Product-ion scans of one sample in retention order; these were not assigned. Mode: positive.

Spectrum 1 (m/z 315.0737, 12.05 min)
300.063:100 301.067:17 168.005:5

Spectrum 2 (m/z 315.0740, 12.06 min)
300.064:100 301.068:18 168.006:4

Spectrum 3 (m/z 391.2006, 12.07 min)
313.178:100 373.203:26 109.100:23 314.184:22 191.071:22 203.073:22 295.171:20 205.086:18 331.192:13 215.070:13 257.116:13 159.080:12 374.204:11 81.069:10 189.058:9 225.124:9 267.178:8 69.071:8 95.085:8 243.091:8 277.152:8 197.099:8 185.094:8 193.085:7 199.115:7 229.085:7 173.107:7 202.096:6 243.134:6 67.057:6 231.098:6 161.096:6 145.064:5 110.102:5 217.070:5 315.203:5

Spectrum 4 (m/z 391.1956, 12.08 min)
313.178:100 109.100:44 314.179:37 191.068:27 203.077:22 229.089:19 373.216:16 331.187:15 267.171:14 159.079:13 243.106:13 187.071:11 225.131:11 257.112:10 295.171:9 205.087:9 211.137:8 95.083:8 315.181:8 145.069:7 211.100:7 227.106:7 231.111:7 189.057:7 157.067:6 67.055:6 374.220:6 213.090:6 204.081:6 374.171:5 186.093:5 253.119:5 217.080:5 243.254:5 215.067:5 201.051:5

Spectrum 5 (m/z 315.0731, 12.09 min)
300.064:100 301.066:30 167.999:7 229.155:6 109.100:5 302.065:5 313.181:4 253.114:4

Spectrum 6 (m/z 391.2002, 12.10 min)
313.180:100 205.090:21 191.070:20 203.070:19 159.079:19 373.201:19 314.181:16 245.121:14 295.168:14 109.100:14 239.087:13 331.191:12 243.102:12 225.127:12 95.087:12 257.116:11 213.121:11 185.092:11 231.108:10 253.120:10 229.085:9 177.059:8 217.089:8 211.108:7 187.074:7 189.053:6 81.072:6 267.132:6 215.067:6 192.080:6 148.083:6 185.051:6 244.116:5 147.081:5 67.053:5 332.184:5

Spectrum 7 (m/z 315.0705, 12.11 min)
300.065:100 301.066:17 161.095:8 213.130:7 159.077:7 302.075:6 168.003:6 211.115:6 185.074:5 83.091:5 191.084:5 183.080:5 189.099:5 112.016:5 131.090:5 174.067:4 99.052:4 228.110:4

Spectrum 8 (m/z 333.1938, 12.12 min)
227.143:100 203.071:40 159.080:35 315.195:34 205.087:30 109.100:30 228.146:22 287.196:18 173.094:17 231.097:17 213.132:17 297.188:16 269.191:13 241.196:13 187.117:11 189.054:11 147.080:11 93.070:11 171.083:11 161.098:9 242.201:9 257.191:9 316.200:9 169.098:9 314.194:8 270.186:8 313.188:8 69.072:8 204.079:8 160.090:8 189.081:8 201.125:8 229.082:8 239.111:8 146.114:7 271.201:7

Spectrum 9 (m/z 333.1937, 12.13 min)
227.142:100 159.079:51 203.071:44 315.196:26 191.068:26 269.188:20 228.149:17 231.103:17 297.182:16 109.100:15 173.095:15 185.056:13 69.069:13 259.202:11 205.089:11 257.192:10 131.085:10 213.127:10 161.095:10 67.054:9 316.197:9 204.069:9 217.088:9 241.196:8 270.193:8 145.064:8 95.081:8 189.052:8 171.084:7 171.114:7 211.111:7 107.084:7 199.148:6 241.127:6 313.182:6 165.055:6

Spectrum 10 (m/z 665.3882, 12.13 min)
203.070:100 333.206:90 315.197:77 191.073:41 259.129:35 205.088:32 333.262:32 221.084:28 316.199:24 245.115:23 334.215:20 231.095:19 219.099:15 192.074:15 204.075:15 297.180:14 159.081:12 206.089:11 111.113:10 260.132:10 257.119:10 217.094:8 95.086:8 258.276:7 273.206:6 313.167:6 97.100:6 590.504:6 298.189:6 331.189:6 233.068:6 335.213:5 257.174:5 272.207:5 317.196:5 315.318:5

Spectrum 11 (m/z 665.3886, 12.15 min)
203.070:100 315.196:98 333.205:61 191.069:46 205.084:35 259.132:26 221.080:26 316.196:23 245.117:16 334.212:16 204.075:12 217.080:12 231.101:12 159.081:10 219.108:10 297.181:10 260.139:9 273.145:9 111.116:7 192.072:6 206.091:5 125.132:5

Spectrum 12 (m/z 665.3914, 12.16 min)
203.070:100 315.196:88 191.069:48 333.207:40 205.086:37 259.134:36 316.198:26 221.080:23 204.072:20 245.116:17 219.103:17 297.184:13 231.103:12 217.087:11 334.206:11 159.081:9 273.151:8 206.089:7 192.072:6 111.116:6 222.080:6 260.133:5 271.202:4

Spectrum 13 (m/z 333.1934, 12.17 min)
159.081:100 203.069:66 227.143:47 191.069:28 257.118:26 189.053:25 69.069:24 213.126:23 205.087:22 217.085:22 315.193:20 185.058:20 269.188:17 160.085:16 145.064:16 171.081:16 275.132:15 231.100:13 147.079:13 173.099:12 228.146:12 97.099:12 109.102:11 131.087:11 185.088:11 187.072:10 83.085:10 201.122:10 258.120:10 161.095:9 158.078:8 316.196:8 297.187:8 71.086:7 133.064:7 241.192:7

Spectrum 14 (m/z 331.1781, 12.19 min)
257.117:100 213.127:69 159.081:60 275.127:53 203.070:37 239.108:36 171.081:27 227.144:25 258.123:22 215.068:21 109.102:17 191.068:17 217.087:16 205.085:14 211.112:14 185.063:13 189.053:13 185.091:12 131.085:11 231.099:10 214.129:10 157.066:10 69.069:9 67.054:9 276.130:9 187.074:8 315.190:8 161.094:8 173.099:8 313.180:7 269.189:7 177.055:7 259.130:7 201.057:7 240.109:6 185.129:6

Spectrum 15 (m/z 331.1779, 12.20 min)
257.117:100 213.127:61 275.128:46 239.106:34 159.081:29 171.080:23 258.121:17 215.072:16 203.070:14 214.130:10 185.096:9 157.065:9 276.131:9 211.112:9 109.102:8 240.108:8 227.142:8 69.069:7 191.070:6 205.090:6 231.100:6 201.053:5 189.056:5 217.085:5 313.178:5 145.062:5 161.096:5 172.087:5 229.088:4 295.162:4

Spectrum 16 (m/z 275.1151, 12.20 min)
171.078:100 239.104:76 213.128:34 211.113:22 157.067:22 201.054:21 215.069:21 198.104:21 172.085:16 214.130:12 257.115:10 184.092:9 185.097:9 223.117:9 183.083:8 197.061:8 158.071:8 183.113:7 240.111:7 155.092:6 131.045:6 216.066:5 166.089:5 141.067:5 159.076:4 224.120:4 212.119:4 258.112:4 119.110:4 203.074:4

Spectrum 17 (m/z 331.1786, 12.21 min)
257.117:100 213.127:50 275.128:40 239.106:32 171.081:20 258.120:18 159.079:15 215.072:13 203.074:9 276.131:8 109.101:8 240.107:7 157.064:7 214.131:6 211.114:6 313.176:5 205.084:5 185.094:5 243.100:4 229.088:4

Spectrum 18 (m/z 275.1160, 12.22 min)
171.082:100 239.107:68 213.127:56 157.066:29 211.110:29 198.103:25 215.073:21 257.121:20 185.098:18 240.108:17 184.089:14 172.078:12 201.059:11 158.070:10 197.091:9 193.104:9 214.131:8 223.120:7 212.119:7 119.087:7 212.136:6 182.071:6 165.076:6 183.119:6 129.072:6 143.083:6 183.081:6 154.083:6 202.057:5 216.115:5 144.081:5 167.117:5 239.234:5 159.094:5 81.074:5 148.084:5

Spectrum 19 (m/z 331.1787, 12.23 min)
257.117:100 213.128:57 275.128:42 239.106:36 258.121:20 171.081:19 215.069:16 214.131:12 276.131:12 159.079:11 240.109:8 157.066:7 211.113:7 185.096:7 109.100:6 229.084:6 69.070:5 201.056:5 216.070:5 313.179:5 203.069:5

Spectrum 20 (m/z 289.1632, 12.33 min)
147.045:100 119.047:18 148.045:10 91.057:8 93.070:6 67.054:5 177.088:5 139.035:4

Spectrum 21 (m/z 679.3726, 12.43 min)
679.378:100 331.192:27 313.183:13 332.202:11 296.184:10 295.204:10 225.119:6 295.166:6 349.193:6 269.186:6 239.141:5 677.385:5 319.208:4

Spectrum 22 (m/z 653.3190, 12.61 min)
305.138:100 287.128:75 306.141:25 288.138:21 177.055:16 331.195:13 269.117:13 305.198:12 349.204:8 195.064:6 259.126:5 259.090:5 347.766:5

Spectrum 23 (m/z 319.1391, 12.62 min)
177.054:100 145.028:36 178.059:16 117.035:5 303.185:5 109.102:5

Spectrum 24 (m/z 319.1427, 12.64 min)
177.056:100 145.028:36 178.054:17 149.061:4

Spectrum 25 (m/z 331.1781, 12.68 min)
109.101:100 159.083:37 145.063:26 171.078:24 205.084:24 69.068:23 187.076:22 67.054:22 203.066:21 243.101:19 201.053:17 189.088:17 81.070:16 215.071:16 313.172:15 315.187:14 157.066:14 95.085:12 257.115:12 83.087:11 213.091:11 185.091:11 231.101:11 185.060:10 213.131:10 189.060:10 173.093:10 239.108:10 211.071:9 191.067:9 229.085:9 177.091:9 275.131:8 285.180:8 228.065:8 217.085:8

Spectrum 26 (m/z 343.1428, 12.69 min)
95.086:100 325.143:82 251.145:74 215.071:73 213.090:62 241.086:57 69.070:54 297.148:48 199.075:39 227.073:36 243.062:35 201.053:33 187.074:31 269.151:30 279.134:28 229.086:23 326.146:23 227.103:23 195.081:22 185.098:22 242.084:21 214.091:21 199.105:20 298.155:18 173.056:18 183.078:17 307.130:17 214.060:17 171.076:16 223.115:15 252.146:15 259.062:14 216.073:14 209.098:14 96.088:13 211.110:13

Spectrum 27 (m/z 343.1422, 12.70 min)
95.085:100 251.143:92 213.091:87 215.070:75 325.143:75 241.086:50 297.151:39 199.076:36 279.137:35 195.080:33 185.097:29 69.070:28 209.095:27 201.053:27 227.067:26 173.061:25 243.068:23 227.100:23 83.086:19 214.093:18 187.078:18 216.077:15 298.150:15 236.116:14 269.148:13 326.147:13 96.090:13 222.103:12 219.065:12 255.067:11 228.074:11 242.091:11 233.135:11 229.084:11 203.073:11 241.154:10

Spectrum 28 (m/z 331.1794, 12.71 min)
109.101:100 159.081:75 145.065:60 203.071:46 239.106:45 257.114:43 69.069:30 243.100:26 213.125:25 67.054:25 205.087:25 215.071:25 185.093:24 171.081:23 229.085:23 110.102:20 229.118:20 189.054:20 199.113:20 123.117:19 81.068:18 201.077:18 157.064:18 204.073:18 189.089:17 177.061:16 107.090:15 173.094:15 225.092:15 172.080:14 231.102:14 191.070:13 147.082:13 187.077:13 131.084:12 217.106:12

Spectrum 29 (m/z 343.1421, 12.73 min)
95.086:100 251.141:85 215.071:81 325.142:70 213.091:62 69.070:51 241.085:46 297.148:43 279.137:36 243.066:33 199.075:33 201.054:28 216.070:27 185.095:26 227.071:26 195.080:25 326.146:23 173.058:23 213.055:22 227.103:22 187.075:19 83.088:19 209.096:17 229.079:16 236.118:16 223.076:15 269.149:14 252.148:13 67.053:13 214.089:13 211.110:13 222.099:12 203.073:11 298.154:11 183.080:10 280.134:10

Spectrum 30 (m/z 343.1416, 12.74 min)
95.086:100 215.071:97 325.146:86 251.142:86 213.090:73 279.138:55 297.147:49 69.069:43 201.052:42 199.077:41 241.086:41 243.064:40 195.080:28 227.071:28 83.087:23 209.098:22 173.061:22 227.106:21 185.095:20 223.104:20 298.149:20 216.072:19 326.147:18 269.154:18 203.073:16 252.145:16 229.046:14 255.066:14 242.087:14 214.093:14 223.074:13 187.073:13 229.097:12 236.117:12 231.061:12 200.079:11

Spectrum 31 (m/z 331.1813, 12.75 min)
109.102:100 159.080:70 203.070:37 205.087:36 315.191:36 257.115:35 189.089:31 189.056:25 239.107:25 201.053:24 231.101:24 123.114:22 229.086:22 215.071:20 145.066:19 177.052:18 213.127:17 243.111:17 69.071:17 313.179:15 201.079:15 157.061:14 193.097:14 81.071:13 67.054:12 171.085:12 217.082:11 316.204:11 227.143:11 187.072:11 131.083:11 225.086:11 117.069:11 227.106:11 228.109:10 172.089:10

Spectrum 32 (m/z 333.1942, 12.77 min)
315.194:100 205.087:94 109.099:66 189.092:51 161.095:48 159.081:33 175.113:33 203.071:26 316.195:25 231.105:24 191.070:22 187.081:21 297.187:21 227.141:19 69.069:18 239.096:18 213.124:18 189.054:17 241.126:17 185.096:16 67.054:15 269.185:15 110.104:14 227.106:14 285.182:14 95.085:14 215.138:13 187.117:13 131.088:12 229.123:12 175.073:11 190.095:10 201.127:10 204.078:10 257.123:10 206.095:10

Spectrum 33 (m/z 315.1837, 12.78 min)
189.092:100 161.096:21 171.078:16 147.045:15 199.106:14 213.129:14 281.196:13 147.079:12 175.113:12 187.077:12 205.092:10 297.185:10 229.124:8 177.090:8 185.102:8 231.098:8 191.068:8 175.077:8 241.152:7 109.106:7 159.079:7 227.107:6 190.094:6 215.141:6 83.048:6 201.121:6 213.091:6 69.068:6 241.129:6 157.063:6 215.108:5 285.188:5 187.116:5 131.086:5 243.136:5 196.083:5

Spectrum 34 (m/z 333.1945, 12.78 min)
315.196:100 189.089:84 205.085:78 161.098:31 231.100:29 109.102:28 187.076:27 175.111:24 191.070:19 145.065:18 316.201:17 241.123:16 227.107:15 297.188:14 159.080:13 213.126:12 206.086:11 177.052:11 227.141:11 171.081:11 203.071:10 229.116:10 69.071:10 190.095:9 172.086:9 213.090:9 199.113:8 245.118:8 147.081:8 217.090:8 317.202:8 206.116:7 173.093:7 215.099:7 83.083:7 160.081:7

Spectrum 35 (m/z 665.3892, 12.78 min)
315.194:100 333.206:36 205.086:22 316.199:21 297.191:5 334.214:5

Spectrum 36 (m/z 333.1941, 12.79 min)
315.193:100 205.085:92 189.092:88 161.094:42 316.196:31 231.100:30 175.112:28 109.102:28 191.069:23 187.077:22 297.184:21 241.124:20 203.072:19 227.140:16 213.125:15 187.113:14 147.079:13 199.113:13 159.079:11 145.064:11 227.105:10 206.087:10 215.107:10 171.079:9 217.161:9 269.190:9 95.085:9 229.119:8 185.095:8 213.089:8 243.147:8 69.070:8 157.063:7 255.161:7 214.131:7 242.131:6

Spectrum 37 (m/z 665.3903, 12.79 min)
315.194:100 333.205:47 205.086:27 316.198:25 334.208:9 297.186:6 206.092:5

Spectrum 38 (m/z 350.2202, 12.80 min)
205.085:100 315.191:79 297.186:34 333.206:33 161.093:31 189.090:31 231.103:22 316.197:21 191.074:21 109.102:19 206.088:17 175.114:17 227.140:13 67.053:13 81.069:12 203.082:12 245.127:12 187.081:11 241.124:10 159.079:9 171.075:9 160.911:9 161.132:9 255.176:9 145.062:9 213.120:9 259.133:9 269.201:8 177.052:8 243.134:8 215.138:7 97.099:7 147.085:7 204.075:6 229.117:6 315.281:6

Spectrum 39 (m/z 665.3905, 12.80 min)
315.195:100 333.205:48 205.085:31 316.199:28 334.210:8 297.183:6 206.088:6 191.071:6

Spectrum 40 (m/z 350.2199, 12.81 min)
205.089:100 315.197:62 231.100:42 161.096:40 189.090:34 297.184:28 206.089:25 333.206:25 191.069:24 187.073:23 243.143:20 203.069:18 241.123:16 175.114:16 227.139:16 316.206:15 255.167:15 185.097:15 213.123:14 159.079:13 298.187:13 217.087:12 259.129:11 199.107:11 215.149:11 219.098:11 190.095:10 83.088:10 334.209:10 69.069:9 201.126:9 227.102:9 213.097:9 245.118:9 109.104:9 173.101:8

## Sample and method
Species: Eremophila glabra
Mass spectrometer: micrOTOF-Q II
Material: leaf extract
Setting: eremean
Phylogenetic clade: h14
Dataset: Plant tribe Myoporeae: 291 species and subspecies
